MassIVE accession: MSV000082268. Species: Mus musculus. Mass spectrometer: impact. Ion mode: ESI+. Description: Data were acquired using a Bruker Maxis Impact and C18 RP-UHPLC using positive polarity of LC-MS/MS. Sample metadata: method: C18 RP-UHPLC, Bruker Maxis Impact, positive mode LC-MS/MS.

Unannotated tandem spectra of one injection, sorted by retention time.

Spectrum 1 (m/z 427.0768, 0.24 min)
98.9752 217 / 158.9963 441 / 170.9969 423 / 177.0055 356 / 182.9970 264 /
189.0065 532 / 201.0070 647 / 219.0177 806 / 237.0279 324 / 243.0167 475 /
261.0284 999 / 279.0384 881 / 281.0701 221 / 297.0507 266

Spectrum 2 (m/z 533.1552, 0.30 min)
127.0373 154 / 182.0331 261 / 191.0396 709 / 200.0443 999 / 209.0491 232 /
219.0186 162 / 261.0254 148 / 272.0664 432 / 279.0399 244 / 281.0706 851 /
321.0488 214 / 362.0968 207 / 399.0842 126 / 441.0915 144

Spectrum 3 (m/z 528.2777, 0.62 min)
157.1087 119 / 199.1059 105 / 241.1288 261 / 269.1243 179 / 286.1511 175 /
357.1430 203 / 371.2408 295 / 372.2450 87 / 398.2560 83 / 399.2378 94 /
483.2542 183 / 500.2829 999 / 501.2872 309 / 528.2782 754

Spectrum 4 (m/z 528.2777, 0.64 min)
227.1017 114 / 241.1289 436 / 258.1548 126 / 269.1227 232 / 286.1516 333 /
354.2133 99 / 357.1436 160 / 371.2390 296 / 398.2518 112 / 399.2413 133 /
483.2605 145 / 500.2833 999 / 501.2854 307 / 528.2809 595

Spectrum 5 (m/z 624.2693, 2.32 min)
136.0748 388 / 157.0963 69 / 159.0754 45 / 177.0866 102 / 185.0916 158 /
187.0712 49 / 274.1394 649 / 275.1418 102 / 437.2012 41 / 540.0052 91 /
622.0289 999

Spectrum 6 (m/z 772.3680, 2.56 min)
185.0957 36 / 227.1150 141 / 244.1424 85 / 366.1680 149 / 367.1704 32 /
379.2104 36 / 407.2037 30 / 410.1691 35 / 422.1610 22 / 529.2397 40 /
609.3028 54 / 769.3512 69 / 770.3477 29 / 772.3677 999

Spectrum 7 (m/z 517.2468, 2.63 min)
70.0659 147 / 145.0618 244 / 157.0984 483 / 159.0932 257 / 167.0831 232 /
185.0941 362 / 188.0725 782 / 205.0991 837 / 224.1052 627 / 242.1163 999 /
276.1367 269 / 285.1587 484 / 313.1540 619 / 517.2465 494

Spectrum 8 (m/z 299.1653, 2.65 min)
70.0659 54 / 84.0452 41 / 103.0551 180 / 112.0878 75 / 120.0818 999 /
121.0848 87 / 157.1103 64 / 166.0881 41 / 185.1058 41 / 228.1051 42 /
287.1544 164

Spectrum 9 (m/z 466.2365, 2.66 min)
86.0972 168 / 87.0560 87 / 136.0769 252 / 143.1193 999 / 165.0565 155 /
171.1146 315 / 182.0831 151 / 216.0684 320 / 237.0898 319 / 250.1221 103 /
262.0746 384 / 279.1012 219 / 286.1438 113 / 296.1281 136

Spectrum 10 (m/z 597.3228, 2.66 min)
120.0818 89 / 276.1378 67 / 277.1230 72 / 287.1542 236 / 288.1575 43 /
294.1488 46 / 304.1809 111 / 322.1925 36 / 415.2144 33 / 416.2011 32 /
433.2262 87 / 450.2524 219 / 451.2555 54 / 597.3228 999

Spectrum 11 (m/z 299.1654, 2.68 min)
70.0660 48 / 84.0455 42 / 103.0550 172 / 112.0880 77 / 120.0819 999 /
121.0850 81 / 157.1102 58 / 228.1049 43 / 287.1542 156

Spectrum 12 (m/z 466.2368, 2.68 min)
86.0975 187 / 87.0564 92 / 136.0768 239 / 143.1195 999 / 144.1224 103 /
165.0564 161 / 171.1149 325 / 182.0836 160 / 216.0685 314 / 237.0906 302 /
262.0744 360 / 279.1013 179 / 286.1443 92 / 296.1286 119

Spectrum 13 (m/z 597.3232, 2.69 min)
120.0817 103 / 245.1315 38 / 276.1374 79 / 277.1220 73 / 286.1554 37 /
287.1544 282 / 288.1577 51 / 294.1489 45 / 304.1814 129 / 322.1926 47 /
433.2273 102 / 450.2529 244 / 451.2555 55 / 597.3233 999

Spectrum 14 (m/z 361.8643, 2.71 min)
70.0657 216 / 84.0457 480 / 84.0818 244 / 110.0724 999 / 120.0825 356 /
129.1037 670 / 130.0512 568 / 136.0777 261 / 176.1205 425 / 186.1293 152 /
198.0903 215 / 217.1369 346 / 226.0850 176 / 226.1214 189

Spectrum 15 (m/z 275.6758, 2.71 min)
70.0661 96 / 86.0972 68 / 91.0553 122 / 112.0879 163 / 115.0875 70 /
119.0507 161 / 136.0770 999 / 137.0803 72 / 143.0840 73 / 180.1042 105 /
185.1060 254 / 197.1309 78 / 239.1537 642 / 256.1804 106

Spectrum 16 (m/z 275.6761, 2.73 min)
70.0666 99 / 72.0813 82 / 86.0979 72 / 91.0548 193 / 112.0880 229 /
115.0881 97 / 119.0512 210 / 136.0776 999 / 137.0802 83 / 143.0824 80 /
180.1042 114 / 185.1065 245 / 197.1316 93 / 239.1549 599

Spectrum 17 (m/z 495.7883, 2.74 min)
84.0451 63 / 84.0817 311 / 86.0967 47 / 102.0561 61 / 120.0820 260 /
129.1038 999 / 130.1073 84 / 166.0889 72 / 203.1058 88 / 212.1408 58 /
230.1541 95 / 231.1014 80 / 240.1385 65 / 254.1305 62

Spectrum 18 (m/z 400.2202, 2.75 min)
84.0823 304 / 110.0728 676 / 120.0825 501 / 129.1036 999 / 136.0785 120 /
166.0890 134 / 207.1265 358 / 211.1224 319 / 226.1575 120 / 228.1493 260 /
231.1272 171 / 235.1213 209 / 286.1694 220 / 365.2116 184

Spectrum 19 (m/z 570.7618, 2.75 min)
84.0460 999 / 101.0718 586 / 129.0681 351 / 129.1040 454 / 167.0838 497 /
181.0629 332 / 183.1535 305 / 195.0785 476 / 213.0909 342 / 226.0853 413 /
241.0871 531 / 258.1137 291 / 304.1665 491 / 451.2371 959

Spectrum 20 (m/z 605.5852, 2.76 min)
84.0821 104 / 129.1041 999 / 130.1077 81 / 136.0783 103 / 147.0787 141 /
157.1006 95 / 183.1524 257 / 211.1487 123 / 216.1382 186 / 219.0831 88 /
226.1593 311 / 260.1661 87 / 357.2195 185 / 407.2372 105

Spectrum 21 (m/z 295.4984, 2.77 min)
70.0663 159 / 83.0610 76 / 84.0469 142 / 84.0818 292 / 103.0554 165 /
110.0727 999 / 120.0825 678 / 129.1038 610 / 139.0508 87 / 176.1221 234 /
181.0650 132 / 209.0958 69 / 226.1232 136 / 235.1242 89

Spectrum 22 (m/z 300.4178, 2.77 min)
70.0669 62 / 103.0550 169 / 110.0729 694 / 112.0876 69 / 120.0823 999 /
121.0855 92 / 162.1060 106 / 185.1073 95 / 207.1272 223 / 211.1228 327 /
217.1133 70 / 228.1501 170 / 235.1257 135 / 287.1553 88

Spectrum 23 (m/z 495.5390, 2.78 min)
84.0459 70 / 84.0815 99 / 86.0983 143 / 102.0569 87 / 110.0741 108 /
129.1033 314 / 136.0773 282 / 165.0559 112 / 182.0835 439 / 197.1317 261 /
215.1429 999 / 216.1444 156 / 243.1385 288 / 253.1234 195

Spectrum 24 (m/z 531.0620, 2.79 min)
110.0731 763 / 136.0412 427 / 148.0631 455 / 185.0593 505 / 203.0706 454 /
226.1234 689 / 228.0554 500 / 231.1291 999 / 245.0819 426 / 251.1614 475 /
355.1691 515 / 422.2734 491 / 491.3304 479 / 519.3260 892

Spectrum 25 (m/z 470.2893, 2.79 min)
84.0461 238 / 86.0978 216 / 110.0732 679 / 115.0885 231 / 129.1043 222 /
132.1044 282 / 226.1236 302 / 231.1291 999 / 246.1686 281 / 251.1611 324 /
365.2381 237 / 382.2639 222 / 422.2724 235 / 431.9400 229

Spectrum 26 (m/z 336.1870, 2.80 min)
112.0890 160 / 119.0506 138 / 123.0464 134 / 136.0779 999 / 137.0805 121 /
147.0468 94 / 157.1100 209 / 165.0578 277 / 182.0854 162 / 188.1120 112 /
233.1332 198 / 275.1565 315 / 292.1823 430 / 320.1782 149

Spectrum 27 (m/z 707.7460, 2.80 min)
226.1236 420 / 228.0548 338 / 245.0822 503 / 262.1096 779 / 355.1691 553 /
519.3265 431 / 549.6580 683 / 549.9932 632 / 550.3271 367 / 582.6821 391 /
583.0157 398 / 646.9023 999 / 647.4037 747 / 707.7466 438

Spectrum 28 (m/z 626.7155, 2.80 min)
110.0736 420 / 226.1233 903 / 231.1293 586 / 231.1756 375 / 355.1681 748 /
431.9392 317 / 488.8116 508 / 489.3145 320 / 506.9778 338 / 519.3258 758 /
549.6589 999 / 549.9933 867 / 550.3271 559 / 590.3619 382

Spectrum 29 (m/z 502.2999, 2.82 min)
84.0460 113 / 86.0982 234 / 101.0728 167 / 102.0569 130 / 129.0684 153 /
132.1045 235 / 197.1330 378 / 215.1442 486 / 240.1037 239 / 242.1557 848 /
243.1401 999 / 244.1432 139 / 260.1667 261 / 371.2017 141

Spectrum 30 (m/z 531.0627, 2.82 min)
110.0735 736 / 148.0633 460 / 185.0601 470 / 226.1239 695 / 228.0555 498 /
231.1300 968 / 245.0825 438 / 251.1615 467 / 262.1098 450 / 355.1693 539 /
431.9410 458 / 488.8132 475 / 491.3322 498 / 519.3273 999

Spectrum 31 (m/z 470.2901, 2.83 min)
70.0666 193 / 84.0460 243 / 86.0978 248 / 110.0734 737 / 115.0886 260 /
129.1051 273 / 132.1046 256 / 183.1533 205 / 226.1237 287 / 231.1292 999 /
246.1702 256 / 251.1620 332 / 266.1317 203 / 382.2653 229

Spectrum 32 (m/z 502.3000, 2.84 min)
84.0461 137 / 86.0980 308 / 101.0729 201 / 102.0568 157 / 129.0681 167 /
132.1045 248 / 197.1330 398 / 215.1438 519 / 240.1036 245 / 242.1555 870 /
243.1401 999 / 244.1429 151 / 260.1669 228 / 371.2014 122

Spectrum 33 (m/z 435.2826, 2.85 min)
86.0979 126 / 112.0894 105 / 115.0883 104 / 129.1047 110 / 158.0970 83 /
175.1231 226 / 185.1080 118 / 253.1714 339 / 270.1989 82 / 288.2100 999 /
289.2124 141 / 305.1676 322 / 322.1951 103 / 435.2818 656

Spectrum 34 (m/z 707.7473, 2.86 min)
129.1044 388 / 136.0790 321 / 226.1236 452 / 228.0555 381 / 245.0821 565 /
262.1092 850 / 355.1694 576 / 519.3276 504 / 549.6608 616 / 549.9940 659 /
583.0178 380 / 646.9037 999 / 647.4053 663 / 707.7444 339

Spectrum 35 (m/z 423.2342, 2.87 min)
119.0514 58 / 132.1043 64 / 136.0783 999 / 137.0816 99 / 147.0470 68 /
181.1012 240 / 197.1330 85 / 202.0907 50 / 242.1557 178 / 243.1405 102

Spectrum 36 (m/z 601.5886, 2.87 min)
84.0823 77 / 110.0731 54 / 129.1047 999 / 130.1079 69 / 136.0780 65 /
157.1004 81 / 216.1395 188 / 217.1389 68 / 226.1602 367 / 231.1293 67 /
266.1675 68 / 310.1834 88 / 315.2105 56 / 407.2386 148

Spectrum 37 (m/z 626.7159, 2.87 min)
110.0733 76 / 129.1050 102 / 155.0854 126 / 183.1172 63 / 211.1139 65 /
226.1233 86 / 228.1389 479 / 302.1417 999 / 303.1432 165 / 355.1704 66 /
401.2136 68 / 519.3283 78 / 549.6596 67 / 549.9954 89

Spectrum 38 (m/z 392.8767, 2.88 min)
70.0666 157 / 84.0824 206 / 110.0732 999 / 120.0833 162 / 129.1047 910 /
136.0783 199 / 217.1376 142 / 226.1604 302 / 241.1348 137 / 266.1673 180 /
286.1577 132 / 310.1842 237 / 371.2499 124 / 377.2024 208

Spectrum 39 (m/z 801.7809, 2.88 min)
129.1044 633 / 157.1010 87 / 216.1391 279 / 217.1406 70 / 226.1598 516 /
227.1624 70 / 292.1371 56 / 310.1838 138 / 407.2384 340 / 408.2429 69 /
471.3035 137 / 741.4241 70 / 741.7579 55 / 801.7812 999

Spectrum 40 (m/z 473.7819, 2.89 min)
119.0508 67 / 129.1043 209 / 132.1040 82 / 136.0779 999 / 137.0812 98 /
147.0467 78 / 169.1366 189 / 181.1009 171 / 197.1325 111 / 239.1553 89 /
240.1396 111 / 268.1718 78 / 292.1353 78 / 399.2689 80

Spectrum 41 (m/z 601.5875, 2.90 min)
84.0821 81 / 110.0732 61 / 129.1043 999 / 130.1076 72 / 136.0779 61 /
157.1002 81 / 216.1387 186 / 217.1393 73 / 226.1596 384 / 227.1619 54 /
231.1290 69 / 266.1668 74 / 310.1824 100 / 407.2376 151

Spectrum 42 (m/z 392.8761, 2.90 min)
84.0821 223 / 86.0981 160 / 102.0567 164 / 110.0727 999 / 129.1042 850 /
136.0781 210 / 226.1594 250 / 241.1344 442 / 258.1605 242 / 269.1301 171 /
286.1572 376 / 310.1828 210 / 371.2479 361 / 377.2019 190

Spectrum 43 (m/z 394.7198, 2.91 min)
84.0823 219 / 86.0979 224 / 102.0563 216 / 110.0729 999 / 129.1041 852 /
132.1040 237 / 136.0781 255 / 226.1592 236 / 241.1343 583 / 258.1610 298 /
269.1299 220 / 286.1567 515 / 310.1829 210 / 371.2475 497

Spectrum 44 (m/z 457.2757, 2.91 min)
70.0666 165 / 129.1048 227 / 132.1044 118 / 173.1325 108 / 183.1166 101 /
199.1117 999 / 200.1156 85 / 201.1274 322 / 227.1065 984 / 228.1079 128 /
229.1209 71 / 231.1737 106 / 326.1790 139 / 457.2725 66

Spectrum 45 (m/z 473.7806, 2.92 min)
86.0977 103 / 110.0718 100 / 119.0512 88 / 129.1038 375 / 132.1033 90 /
136.0775 999 / 137.0810 107 / 169.1363 195 / 173.1309 118 / 181.0999 192 /
197.1325 115 / 239.1551 88 / 240.1392 113 / 372.2291 87

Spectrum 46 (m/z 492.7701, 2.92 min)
72.0817 235 / 86.0978 322 / 136.0775 785 / 157.0998 209 / 165.0570 238 /
182.0845 238 / 185.0954 303 / 185.1677 746 / 227.1175 999 / 244.1445 447 /
269.1188 244 / 357.2311 411 / 366.1729 567 / 456.3012 356

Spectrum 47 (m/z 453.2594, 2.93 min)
84.0816 183 / 104.0544 269 / 110.0731 310 / 120.0826 214 / 127.0873 195 /
129.1038 999 / 155.0863 250 / 173.0965 181 / 173.1308 517 / 200.1446 213 /
226.1582 384 / 231.1270 216 / 310.1809 242 / 329.1895 243

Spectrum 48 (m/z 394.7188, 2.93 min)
70.0662 284 / 84.0450 208 / 84.0823 265 / 86.0975 257 / 110.0725 999 /
120.0823 279 / 129.1040 952 / 130.0508 153 / 136.0769 267 / 217.1355 167 /
226.1594 248 / 241.1346 249 / 286.1587 229 / 371.2467 184

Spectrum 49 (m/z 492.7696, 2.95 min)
72.0818 302 / 86.0976 383 / 136.0770 761 / 157.0995 252 / 165.0568 220 /
182.0837 208 / 185.0950 298 / 185.1675 613 / 227.1175 999 / 244.1440 340 /
357.2296 371 / 366.1720 475 / 379.2151 191 / 456.2997 308

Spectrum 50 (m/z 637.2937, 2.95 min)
70.0661 49 / 157.0992 154 / 169.0991 59 / 185.0947 315 / 189.0895 100 /
217.0852 389 / 253.1224 247 / 288.1235 153 / 312.1239 63 / 332.1658 57 /
350.1769 999 / 351.1800 220 / 421.2151 155 / 637.2932 58

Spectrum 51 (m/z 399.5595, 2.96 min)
70.0659 64 / 84.0818 208 / 103.0556 43 / 110.0723 147 / 120.0818 225 /
129.1036 999 / 130.1068 68 / 186.1308 49 / 216.1377 94 / 226.1581 135 /
231.1276 137 / 240.1385 44 / 266.1653 66 / 310.1804 92

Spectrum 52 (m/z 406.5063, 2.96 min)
84.0818 654 / 86.0973 284 / 120.0820 608 / 129.1037 999 / 130.1065 62 /
132.1037 111 / 136.0772 180 / 152.1451 70 / 197.1676 74 / 216.1022 98 /
240.1395 92 / 268.1447 99 / 355.1782 100 / 372.2054 72

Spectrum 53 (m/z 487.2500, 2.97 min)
119.0501 88 / 129.1033 141 / 136.0771 999 / 137.0805 100 / 147.0455 97 /
181.0993 136 / 182.0837 67 / 226.1215 105 / 239.1537 64 / 240.1380 80 /
292.1334 130 / 293.1194 67 / 390.1711 115 / 407.1986 106

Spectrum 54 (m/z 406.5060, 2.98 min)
84.0816 715 / 86.0969 312 / 112.0888 73 / 120.0817 661 / 129.1035 999 /
130.1065 73 / 132.1034 118 / 136.0767 188 / 152.1452 81 / 197.1673 119 /
216.1010 120 / 268.1435 87 / 355.1781 126 / 372.2035 76

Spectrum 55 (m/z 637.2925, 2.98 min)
70.0662 73 / 157.0993 163 / 169.0993 60 / 171.0779 65 / 185.0942 377 /
189.0888 117 / 217.0849 478 / 253.1219 273 / 288.1233 144 / 312.1244 63 /
332.1660 74 / 350.1762 999 / 351.1790 220 / 421.2142 146

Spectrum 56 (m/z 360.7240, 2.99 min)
70.0650 153 / 84.0819 106 / 86.0973 77 / 129.1037 999 / 136.0771 211 /
165.0556 100 / 181.1359 67 / 210.1628 98 / 230.1539 303 / 254.1552 116 /
256.1691 157 / 279.1394 143 / 311.2116 131 / 329.2238 233

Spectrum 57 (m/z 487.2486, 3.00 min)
119.0499 90 / 129.1031 149 / 136.0766 999 / 137.0798 98 / 147.0450 97 /
181.0986 136 / 182.0832 60 / 226.1209 112 / 239.1530 62 / 240.1370 73 /
292.1325 126 / 293.1185 62 / 390.1709 104 / 407.1978 111

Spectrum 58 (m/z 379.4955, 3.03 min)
70.0656 145 / 84.0450 371 / 84.0813 469 / 86.0970 305 / 115.0869 169 /
129.1029 999 / 130.0501 409 / 136.0763 453 / 148.0606 166 / 185.1046 129 /
193.1347 148 / 225.1724 189 / 253.1684 841 / 270.1949 246

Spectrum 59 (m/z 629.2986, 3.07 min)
86.0967 133 / 87.0560 166 / 136.0767 610 / 143.1186 999 / 171.1142 691 /
233.0946 228 / 250.1208 900 / 261.1623 144 / 278.1167 220 / 285.1584 943 /
286.1611 146 / 345.1482 264 / 420.2285 185 / 448.2242 131

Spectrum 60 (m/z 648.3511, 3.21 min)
105.0644 216 / 173.1270 154 / 199.0696 133 / 201.1219 162 / 215.1371 146 /
216.0960 999 / 233.1475 342 / 268.0901 130 / 285.1172 901 / 286.1080 138 /
302.1688 170 / 303.1277 754 / 398.2006 296 / 517.2571 160
